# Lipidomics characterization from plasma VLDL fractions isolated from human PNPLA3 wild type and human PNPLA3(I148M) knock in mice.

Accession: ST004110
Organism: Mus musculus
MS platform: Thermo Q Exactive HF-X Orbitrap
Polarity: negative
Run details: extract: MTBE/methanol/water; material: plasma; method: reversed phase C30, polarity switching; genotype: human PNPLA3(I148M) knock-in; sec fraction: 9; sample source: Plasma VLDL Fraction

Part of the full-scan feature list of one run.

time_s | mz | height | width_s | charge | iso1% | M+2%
1717 | 209.9266 | 2.0e5 | 3 | - | - | -
1717 | 390.8713 | 1.9e5 | 5 | - | - | -
1717 | 217.8653 | 1.9e5 | 5 | - | - | -
1717 | 236.9298 | 1.8e5 | 5 | - | - | -
1717 | 303.9138 | 1.6e5 | 5 | - | - | -
1717 | 392.8199 | 1.0e5 | 13 | - | - | -
1717 | 242.1765 | 5.7e4 | 24 | - | - | -
1717 | 207.9758 | 4.6e4 | 9 | - | - | -
1717 | 312.9209 | 4.6e4 | 15 | - | - | -
1718 | 356.8881 | 5.7e4 | 27 | - | - | -
1718 | 239.0672 | 4.7e4 | 11 | - | - | -
1721 | 248.8961 | 1.4e5 | 7 | - | - | -
1723 | 326.9037 | 5.5e4 | 13 | - | - | -
1723 | 396.8916 | 4.9e4 | 42 | - | - | -
1728 | 438.8079 | 4.8e4 | 26 | - | - | -
1728 | 301.5252 | 4.8e4 | 6 | - | - | -
1729 | 303.9140 | 1.8e5 | 5 | - | - | -
1733 | 235.9332 | 4.7e4 | 16 | - | - | -
